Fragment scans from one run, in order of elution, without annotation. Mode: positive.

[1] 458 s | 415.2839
• 133.0247 → 26
• 163.0866 → 6
• 177.1288 → 6
• 190.0215 → 7
• 265.1047 → 6
• 311.2604 → 8
• 327.2335 → 33
• 328.2367 → 18
• 413.3434 → 10
• 415.2795 → 100

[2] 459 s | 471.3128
• 82.9521 → 6
• 89.0634 → 5
• 101.0717 → 5
• 123.0131 → 8
• 133.0272 → 5
• 169.0524 → 5
• 188.1246 → 6
• 300.1273 → 5
• 415.2856 → 13
• 471.3137 → 100

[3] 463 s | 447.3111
• 105.0399 → 8
• 145.0896 → 6
• 161.0828 → 6
• 179.0658 → 7
• 183.0484 → 5
• 187.0359 → 6
• 202.1296 → 6
• 216.0878 → 8
• 445.2453 → 23
• 447.3103 → 100

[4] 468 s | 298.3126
• 129.0891 → 9
• 139.0785 → 9
• 179.1720 → 16
• 218.8138 → 8
• 231.9920 → 8
• 251.2448 → 8
• 254.1009 → 9
• 256.2650 → 38
• 276.2629 → 9
• 298.3150 → 100

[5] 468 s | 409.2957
• 80.0189 → 7
• 106.9511 → 6
• 113.0874 → 6
• 246.0114 → 6
• 251.1070 → 7
• 393.2543 → 6
• 402.2182 → 9
• 407.2562 → 11
• 407.3194 → 9
• 409.2998 → 100

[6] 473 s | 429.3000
• 120.0818 → 12
• 147.0395 → 21
• 187.1524 → 9
• 226.9499 → 16
• 327.2273 → 23
• 327.3279 → 10
• 410.1677 → 9
• 427.2492 → 12
• 427.3079 → 74
• 429.2979 → 100

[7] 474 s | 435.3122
• 139.0490 → 7
• 176.9931 → 7
• 279.1850 → 7
• 322.9183 → 8
• 367.2351 → 18
• 389.2919 → 8
• 407.3835 → 7
• 411.3096 → 7
• 433.2679 → 9
• 435.3127 → 100

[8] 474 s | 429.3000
• 90.9757 → 11
• 131.0687 → 14
• 147.0414 → 12
• 169.0890 → 12
• 226.9469 → 12
• 294.9420 → 13
• 320.6813 → 14
• 327.2342 → 22
• 427.3080 → 50
• 429.2964 → 100

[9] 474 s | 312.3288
• 85.0579 → 3
• 135.1195 → 3
• 140.9996 → 3
• 149.0598 → 14
• 204.8927 → 3
• 247.2372 → 4
• 253.0556 → 3
• 270.2841 → 6
• 271.2853 → 7
• 312.3306 → 100

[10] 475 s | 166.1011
• 124.0876 → 85
• 125.0680 → 6
• 125.0921 → 5
• 148.0972 → 7
• 149.0447 → 5
• 166.0996 → 100

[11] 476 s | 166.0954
• 122.0839 → 5
• 124.0890 → 100
• 125.0746 → 6
• 148.0862 → 4
• 166.0977 → 72

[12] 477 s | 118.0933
• 76.9339 → 48
• 94.9455 → 100
• 100.0670 → 59

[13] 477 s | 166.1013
• 124.0876 → 82
• 125.0764 → 4
• 149.0990 → 4
• 150.0553 → 3
• 166.0990 → 100

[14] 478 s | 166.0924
• 83.0614 → 5
• 124.0467 → 4
• 124.0875 → 100
• 125.0742 → 17
• 148.0769 → 4
• 149.0715 → 4
• 151.0490 → 4

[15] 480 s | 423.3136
• 111.0738 → 5
• 166.9599 → 7
• 174.9895 → 6
• 185.0563 → 6
• 252.1482 → 5
• 310.8340 → 6
• 364.9836 → 7
• 400.2400 → 8
• 421.2446 → 7
• 423.3133 → 100

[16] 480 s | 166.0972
• 124.0879 → 95
• 125.0808 → 6
• 148.0913 → 8
• 166.1000 → 100

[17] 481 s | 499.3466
• 101.0665 → 5
• 170.0410 → 4
• 184.0765 → 12
• 395.2242 → 4
• 399.2146 → 4
• 496.3463 → 10
• 497.2341 → 10
• 497.2908 → 5
• 497.3378 → 8
• 499.3434 → 100

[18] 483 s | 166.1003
• 84.0448 → 5
• 124.0880 → 100
• 125.0885 → 6
• 166.0999 → 90

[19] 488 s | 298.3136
• 147.0145 → 3
• 170.1543 → 5
• 184.8905 → 10
• 231.1281 → 4
• 246.2357 → 4
• 252.8833 → 4
• 265.1642 → 4
• 284.1670 → 4
• 296.2729 → 4
• 298.3149 → 100

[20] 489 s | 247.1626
• 107.0645 → 7
• 107.0925 → 5
• 107.9680 → 6
• 124.0880 → 100
• 148.0084 → 5
• 148.0895 → 12
• 154.0405 → 5
• 165.1109 → 8
• 190.0513 → 7
• 191.1347 → 5

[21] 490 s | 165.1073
• 83.0621 → 6
• 107.0352 → 5
• 124.0589 → 5
• 124.0881 → 100
• 126.0815 → 5
• 147.0848 → 5
• 148.0846 → 19
• 149.0853 → 4

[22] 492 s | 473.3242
• 249.0703 → 58
• 305.1360 → 47
• 361.1629 → 14
• 361.1964 → 100
• 362.1996 → 24
• 417.2538 → 58
• 418.2797 → 15
• 471.3396 → 44
• 471.5452 → 12
• 473.3194 → 84

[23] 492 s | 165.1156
• 84.0475 → 7
• 107.0606 → 7
• 123.0946 → 7
• 124.0889 → 100
• 125.0745 → 7
• 135.0839 → 5
• 148.0896 → 5
• 165.1140 → 26

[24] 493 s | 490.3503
• 249.0724 → 33
• 262.1465 → 13
• 305.1365 → 56
• 361.1962 → 51
• 362.1960 → 13
• 417.2607 → 44
• 445.2808 → 14
• 473.3228 → 100
• 474.3299 → 22
• 487.3328 → 11

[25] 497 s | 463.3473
• 118.9934 → 72
• 226.9413 → 79
• 227.0014 → 62
• 235.9721 → 64
• 294.3302 → 100
• 319.2620 → 60
• 322.9739 → 87
• 325.9039 → 70
• 419.8883 → 60
• 461.1578 → 60

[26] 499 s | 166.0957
• 81.0421 → 4
• 124.0889 → 85
• 125.0716 → 9
• 148.0913 → 6
• 166.0994 → 100

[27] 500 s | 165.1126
• 107.0624 → 7
• 108.0641 → 10
• 123.0886 → 13
• 124.0896 → 100
• 125.0791 → 20
• 147.0909 → 8
• 165.1089 → 59

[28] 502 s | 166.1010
• 83.0608 → 5
• 124.0881 → 95
• 125.0942 → 10
• 148.0919 → 10
• 166.0984 → 100

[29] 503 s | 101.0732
• 83.0866 → 11
• 101.0717 → 100

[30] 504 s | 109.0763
• 106.0167 → 8
• 109.0786 → 100

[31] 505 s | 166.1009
• 107.0607 → 5
• 124.0882 → 97
• 125.0673 → 5
• 125.0901 → 4
• 148.0922 → 6
• 150.0708 → 5
• 166.1001 → 100

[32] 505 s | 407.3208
• 94.0965 → 2
• 191.7801 → 2
• 200.9602 → 1
• 217.1365 → 2
• 271.1556 → 1
• 288.0727 → 1
• 328.1311 → 2
• 333.2782 → 2
• 405.1897 → 2
• 407.3211 → 100

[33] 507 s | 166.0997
• 84.0460 → 4
• 124.0892 → 91
• 125.0741 → 5
• 125.0905 → 9
• 148.0883 → 6
• 151.0107 → 5
• 166.1001 → 100

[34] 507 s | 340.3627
• 88.0760 → 11
• 184.1669 → 2
• 205.0720 → 3
• 214.0926 → 4
• 236.1423 → 2
• 244.8438 → 3
• 248.8672 → 3
• 338.1121 → 10
• 338.3407 → 4
• 340.3615 → 100

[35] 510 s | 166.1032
• 81.0425 → 7
• 107.0642 → 6
• 123.0943 → 5
• 124.0874 → 100
• 125.0890 → 16
• 126.0718 → 5
• 130.0593 → 5
• 148.0856 → 11

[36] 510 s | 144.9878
• 85.0389 → 12
• 104.0454 → 12
• 121.9660 → 100
• 122.9728 → 6
• 123.9647 → 10
• 131.9609 → 16

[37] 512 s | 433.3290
• 90.9765 → 14
• 158.9675 → 14
• 184.8849 → 10
• 216.9322 → 7
• 226.9510 → 15
• 252.8741 → 14
• 320.8611 → 9
• 431.2983 → 10
• 431.3385 → 12
• 433.3336 → 100

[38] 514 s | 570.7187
• 117.0895 → 24
• 185.8847 → 16
• 186.1261 → 14
• 244.1213 → 15
• 244.1681 → 26
• 247.8252 → 19
• 568.3619 → 14
• 568.4074 → 16
• 568.5632 → 26
• 570.7186 → 100

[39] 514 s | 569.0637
• 90.9756 → 45
• 158.9590 → 55
• 233.1712 → 70
• 282.2867 → 100
• 300.2931 → 69
• 369.1936 → 45
• 389.2614 → 73
• 446.7307 → 45
• 552.8401 → 46
• 563.5552 → 45

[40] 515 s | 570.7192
• 117.0896 → 9
• 175.1293 → 10
• 215.1420 → 12
• 247.8308 → 7
• 273.1872 → 11
• 447.2832 → 9
• 526.3462 → 7
• 553.7621 → 7
• 568.5676 → 8
• 570.7161 → 100

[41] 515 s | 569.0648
• 81.0325 → 46
• 123.0409 → 47
• 132.9939 → 41
• 184.8913 → 57
• 186.1339 → 66
• 248.1612 → 44
• 282.2759 → 100
• 331.2324 → 41
• 352.8050 → 52
• 430.9259 → 90

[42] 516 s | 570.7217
• 107.9658 → 9
• 117.0911 → 15
• 145.8921 → 9
• 175.1301 → 8
• 184.8869 → 9
• 244.1677 → 9
• 285.2746 → 8
• 300.2927 → 8
• 568.5663 → 8
• 570.7193 → 100

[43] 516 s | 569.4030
• 117.0881 → 100
• 175.1311 → 41
• 186.1239 → 57
• 215.1470 → 69
• 226.9362 → 42
• 244.1694 → 50
• 247.8382 → 48
• 285.2734 → 54
• 557.5186 → 46
• 567.3608 → 47

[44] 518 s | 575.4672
• 117.0892 → 9
• 163.1589 → 9
• 179.1286 → 10
• 295.2295 → 20
• 571.7245 → 12
• 572.0889 → 13
• 573.3593 → 13
• 573.4584 → 18
• 573.5129 → 11
• 575.4607 → 100

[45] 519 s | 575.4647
• 177.1163 → 6
• 321.2427 → 11
• 427.7101 → 7
• 459.1115 → 5
• 572.0682 → 5
• 572.3950 → 8
• 573.3567 → 7
• 573.3907 → 7
• 573.4918 → 7
• 575.4651 → 100

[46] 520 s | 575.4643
• 99.0532 → 4
• 200.9615 → 3
• 321.2387 → 16
• 504.3817 → 4
• 504.4410 → 8
• 505.4432 → 5
• 572.4009 → 5
• 573.4060 → 7
• 573.4940 → 9
• 575.4670 → 100

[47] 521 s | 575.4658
• 184.8934 → 5
• 198.9632 → 4
• 264.2662 → 4
• 321.2464 → 8
• 455.4859 → 4
• 571.6969 → 4
• 573.3670 → 6
• 573.4324 → 6
• 573.4996 → 15
• 575.4667 → 100

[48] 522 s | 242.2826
• 85.1016 → 11
• 125.9792 → 9
• 168.0641 → 7
• 173.9756 → 8
• 184.1175 → 11
• 184.8929 → 8
• 186.0656 → 9
• 199.1077 → 7
• 203.1243 → 9
• 242.2833 → 100

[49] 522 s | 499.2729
• 87.0422 → 13
• 101.0716 → 26
• 184.0723 → 22
• 184.8883 → 25
• 226.9497 → 13
• 284.8227 → 11
• 496.3507 → 13
• 497.3082 → 10
• 497.3784 → 17
• 499.2736 → 100

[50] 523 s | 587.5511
• 83.0337 → 6
• 117.0890 → 11
• 184.8905 → 15
• 186.1239 → 6
• 242.2867 → 6
• 293.2065 → 8
• 313.1590 → 8
• 414.7591 → 6
• 585.4171 → 6
• 587.5466 → 100

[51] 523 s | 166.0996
• 84.0457 → 5
• 107.0615 → 9
• 124.0865 → 100
• 125.0828 → 15
• 148.0862 → 6
• 149.0841 → 4
• 166.0974 → 90

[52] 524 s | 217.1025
• 80.9472 → 9
• 125.0816 → 8
• 137.0714 → 6
• 148.9978 → 5
• 177.0756 → 7
• 185.0893 → 6
• 217.1023 → 100

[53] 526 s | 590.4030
• 81.0319 → 9
• 117.0871 → 5
• 186.1264 → 7
• 215.1425 → 5
• 233.1801 → 9
• 244.1634 → 8
• 264.2639 → 6
• 587.5511 → 100
• 588.5503 → 36
• 590.4005 → 77

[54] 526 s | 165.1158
• 83.0585 → 8
• 85.0352 → 5
• 107.0630 → 8
• 124.0857 → 100
• 125.0832 → 7
• 136.0886 → 5
• 137.1065 → 4
• 148.0875 → 14
• 149.0726 → 8
• 165.1126 → 50

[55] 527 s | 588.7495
• 117.0900 → 86
• 118.0956 → 45
• 175.1311 → 59
• 186.1252 → 100
• 215.1431 → 65
• 218.9204 → 46
• 244.1674 → 61
• 273.1897 → 63
• 467.3170 → 60
• 545.3777 → 44

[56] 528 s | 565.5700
• 282.2787 → 72
• 283.2733 → 15
• 299.3073 → 14
• 309.3265 → 17
• 310.3121 → 100
• 311.3026 → 15
• 327.3374 → 18
• 563.3663 → 14
• 563.3959 → 12
• 565.5658 → 83

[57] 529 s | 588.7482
• 81.0294 → 44
• 117.0903 → 100
• 175.1361 → 51
• 186.1265 → 91
• 215.1472 → 36
• 233.1763 → 41
• 244.1704 → 44
• 273.1910 → 31
• 301.2947 → 32
• 488.3379 → 34

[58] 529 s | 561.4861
• 184.8875 → 11
• 281.2931 → 18
• 282.2791 → 100
• 283.2848 → 15
• 309.3268 → 15
• 310.3130 → 88
• 311.3120 → 13
• 327.3433 → 21
• 559.3816 → 51
• 559.4785 → 29

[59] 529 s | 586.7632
• 81.0312 → 100
• 117.0912 → 98
• 184.8891 → 35
• 206.1426 → 38
• 215.1439 → 96
• 233.1718 → 59
• 244.1618 → 60
• 247.8281 → 32
• 387.2290 → 36
• 389.2497 → 42

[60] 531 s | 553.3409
• 87.0429 → 13
• 89.0579 → 12
• 97.0654 → 10
• 123.0380 → 10
• 216.9208 → 12
• 298.3442 → 17
• 497.2816 → 100
• 498.2836 → 31
• 550.6329 → 94
• 551.6318 → 25

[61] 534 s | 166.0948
• 84.0433 → 5
• 124.0878 → 73
• 125.0731 → 9
• 125.0828 → 8
• 148.0863 → 3
• 166.0978 → 100

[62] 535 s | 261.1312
• 110.0637 → 8
• 125.0313 → 7
• 126.0279 → 6
• 133.0762 → 7
• 137.0321 → 9
• 157.9749 → 8
• 185.8834 → 7
• 192.0310 → 7
• 205.1140 → 7
• 261.1339 → 100

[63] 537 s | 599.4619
• 117.0906 → 11
• 186.1249 → 10
• 226.9522 → 8
• 317.2043 → 34
• 318.2095 → 7
• 327.2307 → 8
• 328.2283 → 6
• 345.2378 → 18
• 578.5781 → 7
• 599.4620 → 100

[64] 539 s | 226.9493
• 80.9470 → 5
• 90.9493 → 6
• 90.9771 → 100
• 140.9674 → 7
• 143.9480 → 4
• 158.9635 → 40
• 168.0212 → 7
• 169.0600 → 7
• 176.9872 → 6
• 179.9783 → 7

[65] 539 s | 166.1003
• 83.0586 → 2
• 124.0864 → 56
• 125.0793 → 7
• 148.0871 → 9
• 166.0982 → 100

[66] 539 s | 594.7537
• 236.2382 → 100
• 237.2399 → 15
• 252.2690 → 21
• 254.2486 → 16
• 264.2694 → 98
• 265.2708 → 18
• 282.2793 → 18
• 283.2823 → 14
• 576.5696 → 83
• 577.5742 → 35

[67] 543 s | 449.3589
• 137.0943 → 9
• 149.0266 → 14
• 163.0771 → 8
• 165.0164 → 10
• 187.0382 → 19
• 226.9566 → 14
• 254.9984 → 8
• 447.2170 → 12
• 447.2889 → 19
• 449.3615 → 100

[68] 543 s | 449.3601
• 141.1236 → 2
• 149.0177 → 3
• 165.0555 → 3
• 187.0371 → 16
• 190.0257 → 2
• 411.3318 → 2
• 447.2767 → 4
• 447.3454 → 4
• 447.3828 → 3
• 449.3633 → 100

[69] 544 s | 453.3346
• 80.9480 → 3
• 187.0361 → 54
• 188.0388 → 6
• 205.0508 → 3
• 453.3351 → 100

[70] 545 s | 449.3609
• 184.8929 → 18
• 187.0377 → 63
• 205.0496 → 15
• 269.9715 → 13
• 293.1317 → 10
• 411.3260 → 9
• 446.4306 → 10
• 447.2440 → 11
• 447.2955 → 28
• 449.3575 → 100

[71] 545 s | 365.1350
• 90.9782 → 9
• 151.0956 → 3
• 158.9687 → 9
• 163.0025 → 5
• 165.0570 → 4
• 178.8278 → 4
• 179.0632 → 4
• 306.1554 → 4
• 363.1693 → 7
• 365.1376 → 100

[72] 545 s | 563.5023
• 262.2449 → 12
• 264.2414 → 14
• 282.2805 → 50
• 309.3259 → 11
• 310.3129 → 43
• 515.3237 → 13
• 560.3851 → 13
• 561.3240 → 63
• 561.3992 → 20
• 561.4862 → 100

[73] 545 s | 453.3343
• 187.0363 → 67
• 188.0437 → 11
• 189.0460 → 3
• 218.9276 → 3
• 451.2060 → 4
• 451.2569 → 3
• 453.3338 → 100

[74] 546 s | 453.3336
• 80.9501 → 10
• 158.0446 → 4
• 187.0361 → 100
• 188.0424 → 22
• 216.9229 → 8
• 323.1411 → 4
• 351.1722 → 4
• 402.2054 → 6
• 453.3387 → 73

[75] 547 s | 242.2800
• 148.0682 → 51
• 157.0096 → 47
• 165.0479 → 41
• 175.0197 → 45
• 184.8883 → 94
• 199.0636 → 53
• 201.1013 → 35
• 213.9811 → 100
• 217.1151 → 33
• 231.0823 → 47

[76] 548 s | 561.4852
• 226.9511 → 13
• 256.9697 → 6
• 282.2693 → 10
• 310.3146 → 11
• 337.1160 → 5
• 525.4005 → 6
• 559.3083 → 8
• 559.3846 → 39
• 559.5165 → 34
• 561.4893 → 100

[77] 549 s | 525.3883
• 87.0441 → 13
• 170.0351 → 12
• 190.9005 → 13
• 245.1423 → 18
• 325.2129 → 59
• 326.2206 → 14
• 509.4099 → 13
• 522.5911 → 21
• 523.5974 → 25
• 525.3859 → 100

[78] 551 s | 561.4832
• 90.9753 → 3
• 158.9638 → 4
• 184.8867 → 3
• 310.3084 → 3
• 333.2738 → 6
• 515.3239 → 6
• 559.3778 → 21
• 559.5145 → 20
• 559.8616 → 6
• 561.4896 → 100

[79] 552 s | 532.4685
• 99.0806 → 8
• 158.9654 → 10
• 195.9736 → 9
• 226.9498 → 57
• 299.0045 → 8
• 363.1677 → 8
• 365.1429 → 8
• 518.4827 → 13
• 529.4244 → 10
• 532.4693 → 100

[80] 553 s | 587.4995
• 168.0435 → 8
• 216.9231 → 15
• 235.9583 → 8
• 368.9489 → 7
• 494.8953 → 16
• 527.3670 → 7
• 542.1569 → 7
• 585.4438 → 7
• 585.4891 → 30
• 587.5037 → 100

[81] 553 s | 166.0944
• 83.0585 → 4
• 107.0599 → 5
• 124.0650 → 4
• 124.0869 → 82
• 125.0717 → 10
• 125.0853 → 9
• 148.0890 → 6
• 149.0837 → 4
• 166.0965 → 100

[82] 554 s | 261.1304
• 90.9751 → 40
• 125.0709 → 8
• 148.0109 → 6
• 151.0613 → 7
• 161.0753 → 10
• 165.0856 → 6
• 191.1113 → 6
• 218.1060 → 8
• 228.8920 → 6
• 261.1319 → 100

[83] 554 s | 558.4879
• 101.0704 → 21
• 158.9622 → 24
• 247.2344 → 15
• 284.2950 → 33
• 311.2984 → 70
• 333.2555 → 18
• 538.5213 → 47
• 556.3701 → 26
• 556.5295 → 39
• 558.4840 → 100

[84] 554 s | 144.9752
• 121.9658 → 100
• 123.9686 → 5
• 131.9609 → 11

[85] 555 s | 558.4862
• 251.1986 → 17
• 265.2542 → 11
• 311.2932 → 79
• 312.2962 → 25
• 333.2819 → 35
• 538.3939 → 14
• 538.5159 → 19
• 539.5206 → 13
• 556.5319 → 11
• 558.4825 → 100

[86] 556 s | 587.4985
• 166.0647 → 6
• 175.0349 → 6
• 181.0830 → 3
• 195.9713 → 6
• 300.9531 → 3
• 584.3928 → 4
• 585.4067 → 3
• 585.4432 → 4
• 585.4856 → 32
• 587.5012 → 100

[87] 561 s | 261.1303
• 90.9738 → 14
• 126.0291 → 4
• 149.0608 → 9
• 150.1037 → 4
• 151.0816 → 6
• 160.0847 → 5
• 203.0586 → 4
• 245.1631 → 4
• 259.1175 → 4
• 261.1323 → 100

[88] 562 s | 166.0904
• 84.0430 → 4
• 107.0615 → 8
• 124.0584 → 4
• 124.0862 → 100
• 125.0794 → 6
• 148.0858 → 6

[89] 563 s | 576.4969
• 87.0448 → 15
• 97.0694 → 11
• 159.1130 → 11
• 234.0850 → 12
• 295.2212 → 12
• 528.3616 → 13
• 573.3729 → 17
• 573.4990 → 17
• 574.3688 → 15
• 576.4905 → 100

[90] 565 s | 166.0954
• 107.0615 → 5
• 124.0869 → 100
• 125.0811 → 11
• 148.0863 → 8
• 166.0987 → 80

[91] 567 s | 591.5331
• 97.1020 → 10
• 265.2519 → 20
• 293.2803 → 8
• 311.2957 → 79
• 312.2961 → 16
• 527.4041 → 7
• 588.3837 → 14
• 588.5058 → 45
• 589.4015 → 13
• 589.5157 → 100

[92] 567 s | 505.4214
• 83.0843 → 4
• 207.8299 → 4
• 230.1183 → 5
• 252.0977 → 4
• 361.3750 → 5
• 370.1263 → 4
• 502.3228 → 5
• 503.2381 → 7
• 503.2902 → 31
• 505.4205 → 100

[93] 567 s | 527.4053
• 245.1466 → 22
• 247.1530 → 6
• 250.2526 → 21
• 251.2557 → 10
• 264.2737 → 6
• 327.2285 → 35
• 328.2314 → 12
• 506.4889 → 6
• 525.2573 → 7
• 527.4053 → 100

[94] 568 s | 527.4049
• 89.0604 → 4
• 221.0810 → 4
• 245.1511 → 20
• 250.2500 → 8
• 327.2248 → 59
• 328.2285 → 15
• 506.4882 → 6
• 525.3255 → 5
• 525.8531 → 3
• 527.4034 → 100

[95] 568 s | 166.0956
• 84.0435 → 6
• 124.0867 → 100
• 125.0743 → 10
• 148.0861 → 6
• 166.0974 → 90

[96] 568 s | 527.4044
• 162.9081 → 2
• 245.1497 → 23
• 246.1512 → 4
• 268.2676 → 2
• 299.1984 → 5
• 327.2258 → 44
• 328.2311 → 7
• 525.3182 → 2
• 527.4034 → 100

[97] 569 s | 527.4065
• 112.0369 → 4
• 197.0796 → 5
• 245.1488 → 37
• 246.1526 → 5
• 327.2294 → 48
• 328.2332 → 12
• 524.3381 → 4
• 525.2740 → 5
• 525.3520 → 5
• 527.4056 → 100

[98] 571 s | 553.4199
• 87.0423 → 21
• 271.1644 → 12
• 298.3521 → 15
• 299.1891 → 12
• 327.1945 → 13
• 537.3920 → 12
• 550.6226 → 100
• 551.3699 → 10
• 551.6277 → 71
• 553.4248 → 41

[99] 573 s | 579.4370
• 262.2534 → 19
• 283.2501 → 14
• 299.1942 → 43
• 325.2108 → 23
• 562.5236 → 20
• 576.4476 → 15
• 576.5062 → 14
• 577.3602 → 11
• 577.4739 → 12
• 579.4337 → 100

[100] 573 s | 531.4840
• 155.9643 → 6
• 185.1620 → 5
• 200.9552 → 6
• 226.9491 → 13
• 327.2286 → 6
• 473.1643 → 5
• 529.2609 → 5
• 529.3619 → 8
• 529.4272 → 5
• 531.4849 → 100

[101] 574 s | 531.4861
• 90.9747 → 2
• 123.1133 → 2
• 195.9696 → 2
• 226.9531 → 12
• 235.9637 → 3
• 362.9230 → 3
• 528.4122 → 2
• 529.4156 → 2
• 529.4709 → 4
• 531.4857 → 100

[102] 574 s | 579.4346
• 87.0448 → 9
• 299.1954 → 62
• 300.2028 → 10
• 325.2096 → 50
• 527.3376 → 8
• 562.5215 → 16
• 576.3764 → 13
• 576.4822 → 11
• 577.3742 → 9
• 579.4348 → 100

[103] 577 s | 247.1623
• 124.0875 → 100
• 125.0364 → 6
• 125.0922 → 23
• 148.0813 → 6
• 165.1180 → 14
• 190.0969 → 8
• 203.1382 → 5
• 205.1380 → 8
• 206.1404 → 9
• 247.1663 → 25

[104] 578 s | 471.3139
• 90.9762 → 69
• 127.0770 → 55
• 147.0113 → 42
• 158.9650 → 86
• 200.0254 → 41
• 233.0272 → 100
• 245.0967 → 38
• 251.1390 → 63
• 267.1280 → 39
• 338.1201 → 42

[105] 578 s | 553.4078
• 87.0449 → 22
• 257.0076 → 6
• 273.1781 → 11
• 325.2140 → 26
• 355.1927 → 7
• 441.2291 → 7
• 538.5187 → 15
• 550.6294 → 100
• 551.2493 → 9
• 551.6311 → 51

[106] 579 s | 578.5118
• 87.0446 → 46
• 200.1167 → 20
• 279.2372 → 14
• 299.1928 → 23
• 325.2110 → 32
• 575.3010 → 15
• 575.3637 → 18
• 575.4151 → 20
• 576.3876 → 15
• 578.5098 → 100

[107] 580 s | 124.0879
• 83.0619 → 2
• 124.0870 → 100

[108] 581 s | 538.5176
• 210.1373 → 15
• 233.0311 → 11
• 256.2743 → 11
• 264.2678 → 100
• 265.2719 → 12
• 282.2840 → 18
• 283.2851 → 16
• 520.5048 → 84
• 521.5126 → 51
• 522.5351 → 12

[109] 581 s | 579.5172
• 87.0436 → 94
• 97.1029 → 56
• 133.0919 → 60
• 135.1256 → 62
• 157.1333 → 68
• 184.0166 → 56
• 195.9723 → 100
• 331.9413 → 59
• 497.2332 → 57
• 576.3751 → 62

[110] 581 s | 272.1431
• 112.0891 → 11
• 148.0907 → 17
• 165.0173 → 10
• 189.1133 → 16
• 192.1064 → 12
• 203.9951 → 10
• 205.0743 → 10
• 216.9279 → 10
• 230.1390 → 100
• 231.1228 → 24

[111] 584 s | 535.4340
• 252.2652 → 5
• 264.2688 → 100
• 265.2717 → 10
• 282.2796 → 19
• 502.5018 → 7
• 520.5089 → 55
• 521.5120 → 9

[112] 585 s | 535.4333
• 252.2703 → 12
• 264.2690 → 100
• 265.2702 → 10
• 282.2796 → 13
• 502.4928 → 5
• 520.5079 → 53
• 521.5147 → 10

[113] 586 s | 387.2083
• 90.9781 → 47
• 137.0588 → 15
• 141.0962 → 14
• 189.0648 → 14
• 191.0125 → 17
• 294.2728 → 16
• 319.2337 → 14
• 341.1956 → 48
• 345.2334 → 20
• 385.2540 → 100

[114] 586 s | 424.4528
• 137.0572 → 7
• 195.1044 → 7
• 195.1207 → 9
• 228.2339 → 6
• 239.1495 → 6
• 267.1606 → 7
• 351.1768 → 6
• 382.9625 → 6
• 422.3418 → 6
• 424.4535 → 100

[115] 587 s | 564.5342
• 226.9534 → 15
• 262.2555 → 47
• 264.2693 → 100
• 282.2750 → 16
• 546.5271 → 66
• 547.5349 → 19
• 561.3209 → 69
• 561.3958 → 15
• 561.5089 → 40
• 562.3280 → 33

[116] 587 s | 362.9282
• 80.9475 → 14
• 90.9762 → 76
• 105.0786 → 10
• 111.0849 → 13
• 158.9654 → 100
• 213.0214 → 10
• 226.9522 → 84
• 361.1501 → 37
• 361.2071 → 11
• 361.3410 → 9

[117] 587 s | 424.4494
• 90.9749 → 25
• 104.0715 → 13
• 136.0495 → 16
• 200.2058 → 13
• 218.9186 → 21
• 251.0490 → 15
• 381.2737 → 14
• 422.1772 → 15
• 422.2412 → 16
• 424.4524 → 100

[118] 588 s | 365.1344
• 90.9778 → 6
• 97.0635 → 3
• 158.9621 → 15
• 184.8923 → 4
• 226.9532 → 10
• 243.1068 → 5
• 323.0572 → 3
• 363.1734 → 4
• 363.2112 → 6
• 365.1367 → 100

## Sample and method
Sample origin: Homo sapiens
Instrument: impact
Preparation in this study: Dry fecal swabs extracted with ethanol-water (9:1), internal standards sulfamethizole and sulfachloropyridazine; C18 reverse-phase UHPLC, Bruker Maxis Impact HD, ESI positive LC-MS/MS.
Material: feces
Method: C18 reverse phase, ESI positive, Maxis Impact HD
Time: day 6
Extract: ethanol-water (9:1)
Clinical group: healthy
Project: Malawi Legume Study
Tags: Stool, metabolomics
